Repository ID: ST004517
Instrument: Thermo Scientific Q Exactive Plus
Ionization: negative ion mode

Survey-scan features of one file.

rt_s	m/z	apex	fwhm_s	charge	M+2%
709	466.2454	1.8e5	2	-	-
709	167.1442	1.5e5	2	-	-
709	521.3492	1.3e5	2	-	-
709	385.2063	1.2e5	2	-	-
709	556.3308	1.2e5	5	-	-
709	452.2473	9.9e4	5	-	-
709	857.3553	9.1e4	3	-	-
710	1019.4738	4.6e5	4	1	15
710	811.3269	3.0e5	6	1	-
710	399.1489	2.7e5	4	-	-
710	455.2918	2.1e5	3	-	-
710	511.2741	1.8e5	6	-	-
710	241.1447	1.3e5	3	-	-
710	488.2655	1.2e5	2	-	-
710	463.2710	9.8e4	9	-	-
710	901.3846	9.5e4	3	-	-
710	527.2691	8.8e4	7	-	-
710	146.9660	1.0e6	4	-	-
710	1063.5013	3.3e5	4	1	16
710	1107.5086	2.4e5	4	1	23
710	855.3795	2.4e5	5	1	-
710	607.3140	1.6e5	6	1	-
710	945.3942	9.6e4	4	1	-
711	815.4310	7.0e5	5	1	15
711	469.2268	7.0e5	4	1	-
711	315.0640	4.6e5	4	-	-
711	483.3329	3.9e5	3	-	-
711	327.2179	3.6e5	3	1	-
711	1151.5357	2.4e5	4	1	-
711	609.3298	2.2e5	6	1	-
711	899.4076	1.8e5	5	1	-
711	943.4188	1.8e5	4	1	-
711	1195.5629	1.4e5	4	1	21
711	563.3352	1.1e5	2	-	-
711	989.4232	1.0e5	3	1	-
711	400.0809	1.0e5	4	-	-
712	495.3331	1.1e6	4	1	-
712	481.2383	6.1e5	3	1	-
712	395.1900	6.1e5	3	1	-
712	187.1341	1.5e5	2	-	-
712	987.4466	1.4e5	4	1	-
712	824.5097	1.1e5	4	1	-
712	481.2116	9.8e4	3	-	-
713	497.3491	3.5e5	12	1	-
713	423.2756	1.6e5	3	-	-
713	486.2014	1.3e5	3	-	-
713	1031.4749	9.9e4	5	1	-
713	408.2968	9.9e5	3	1	-
713	496.3499	1.8e5	4	-	-
713	514.2933	1.1e5	4	-	-
714	452.3230	8.2e5	2	1	-
714	599.2515	3.8e5	2	1	-
714	553.2957	3.0e5	2	1	10
714	301.1195	2.4e5	2	-	-
714	155.8743	2.1e5	4	-	-
714	449.2009	1.8e5	3	1	-
714	437.2911	1.8e5	3	-	-
714	473.1093	1.3e5	3	-	-
714	465.3223	1.2e5	9	-	-
714	157.8722	1.1e5	4	-	-
715	327.2657	1.6e5	2	-	-
715	124.0016	1.6e5	21	-	-
715	290.1976	1.3e5	8	-	-
715	553.3209	1.3e5	3	1	-
715	329.2336	6.4e5	3	1	-
715	331.2493	3.1e5	3	-	-
715	457.2382	2.6e5	3	-	-
715	540.3765	9.2e4	3	-	-
715	619.2781	8.9e4	3	-	-
715	559.3311	8.9e4	6	1	-
716	633.2931	3.7e5	3	1	-
716	446.2372	1.3e5	2	1	-
716	522.3439	1.1e5	2	-	-
717	783.4401	6.5e5	2	1	13
717	550.3214	2.5e5	2	1	-
717	291.1604	1.6e5	3	-	-
717	553.3386	5.1e5	3	1	-
717	539.2300	2.3e5	3	1	-
717	197.8080	1.6e5	3	-	-
717	195.8109	1.3e5	3	-	-
717	495.3175	9.6e4	8	1	-
718	189.8582	6.1e5	7	-	-
718	214.8801	3.9e5	7	-	-
718	911.5533	2.3e5	3	1	-
718	427.2159	1.8e5	4	-	-
718	227.1290	1.8e5	3	-	-
718	216.8770	1.4e5	6	-	-
718	957.5437	1.3e5	3	-	-
718	191.8553	1.1e5	6	-	-
718	349.2022	9.1e4	3	-	-
719	387.2866	6.2e5	3	1	-
719	770.4356	5.1e5	3	1	12
719	795.4767	4.6e5	3	1	-
719	483.3332	4.1e5	3	-	-
719	380.1903	2.8e5	3	1	-
719	193.0870	2.5e5	3	-	-
719	313.2386	1.6e5	3	-	-
719	478.3175	1.5e5	4	1	-
719	84.9907	1.4e5	22	-	-
719	494.2293	1.3e5	4	-	-
719	425.1639	1.3e5	4	1	-
719	417.1823	1.2e5	3	-	-
719	102.9488	1.2e5	23	-	-
719	160.8420	4.7e5	7	-	-
719	162.8392	4.5e5	7	-	-
719	164.8361	1.5e5	6	-	-
719	529.2838	1.4e5	4	-	-
719	563.2682	1.4e5	4	-	-
719	556.3308	1.3e5	3	1	-
719	120.0124	8.8e4	4	-	-
720	475.2678	1.1e6	3	1	-
720	187.8611	9.4e5	7	-	-
720	492.2967	8.9e5	3	1	-
720	470.2758	6.7e5	3	1	-
720	553.2109	4.3e5	3	1	18
720	321.2072	3.9e5	3	1	-
720	531.3000	3.0e5	3	1	-
720	443.2569	2.3e5	2	1	27
720	441.2858	1.7e5	24	-	-
720	813.5758	1.6e5	2	-	-
720	492.2589	1.4e5	2	1	-
720	141.8681	1.4e5	7	-	-
720	452.2197	1.2e5	6	-	-
720	879.5803	1.2e5	2	-	-
720	539.3237	1.1e5	3	-	-
720	84.0077	1.0e5	9	-	-
720	514.2760	9.3e4	2	1	-
721	481.3172	8.0e5	4	1	-
721	461.2910	7.5e5	3	1	-
721	499.2374	5.5e5	3	1	-
721	513.2894	4.6e5	6	-	-
721	315.1816	1.9e5	4	1	-
721	447.1345	1.6e5	3	-	-
721	347.1866	1.3e5	3	-	-
721	447.3120	9.5e4	4	-	-
721	511.2739	6.6e5	3	1	-
721	425.2007	5.0e5	3	1	-
721	619.2782	2.2e5	3	1	15
721	393.2650	2.1e5	2	-	-
721	490.3542	1.2e5	2	-	-
722	506.3126	7.5e5	3	1	-
722	378.2864	5.1e5	2	-	-
722	483.2545	2.7e5	2	1	-
722	557.2795	8.8e4	3	-	-
723	368.1902	7.9e5	3	1	-
723	255.1605	4.7e5	3	1	-
723	239.0600	3.5e5	3	-	-
723	298.1451	2.5e5	3	1	-
723	351.2502	1.6e5	2	-	-
723	324.2313	1.5e5	2	-	-
723	479.3018	1.2e5	4	-	-
723	525.2531	1.1e5	3	-	-
724	449.2911	4.6e5	3	1	-
724	588.3156	1.2e5	3	-	-
724	495.2965	9.0e4	3	-	-
724	243.1603	6.8e5	3	1	-
724	465.3220	6.6e5	3	1	-
724	327.2179	4.2e5	2	1	-
724	499.3101	3.0e5	3	-	-
724	765.4653	2.0e5	2	1	-
724	638.3546	9.7e4	2	-	-
724	328.1623	9.5e4	3	2	-
725	286.2389	8.8e5	3	1	-
725	294.6197	1.9e5	13	-	-
725	343.1040	1.7e5	2	-	-
725	331.2491	1.6e5	2	-	-
725	621.3256	1.4e5	2	1	-
725	168.9868	1.2e5	15	-	-
725	522.3440	1.0e6	3	1	-
725	146.9387	5.8e5	25	-	-
725	500.3239	5.1e5	2	1	-
725	551.3215	3.0e5	3	-	-
725	542.2910	2.4e5	2	-	-
725	473.3042	2.2e5	3	-	-
725	543.2978	1.6e5	3	1	-
725	258.9160	1.3e5	17	-	-
725	311.2230	1.2e5	7	-	-
725	207.9188	9.9e4	15	-	-
725	129.9758	9.7e4	15	-	-
725	192.9290	9.6e4	22	-	-
726	190.9286	9.6e5	24	-	-
726	509.2581	5.0e5	4	1	-
726	101.9809	4.8e5	15	-	-
726	651.4117	2.6e5	3	1	-
726	435.2754	2.5e5	5	1	-
726	488.3385	1.8e5	3	-	-
726	185.9497	1.5e5	22	-	-
727	259.1917	3.5e5	3	-	-
727	552.3341	2.7e5	2	-	-
727	581.2409	2.1e5	3	1	-
727	383.0712	1.9e5	3	-	-
727	397.2056	1.6e5	4	1	-
727	300.2004	1.3e5	2	1	-
727	619.2776	1.0e5	4	-	-
727	543.3485	9.9e4	3	-	-
728	565.2840	2.6e5	4	1	-
728	424.1802	1.2e5	2	-	-
728	291.1604	1.1e5	3	-	-
728	529.2591	9.9e4	3	-	-
728	451.2163	6.8e5	5	1	-
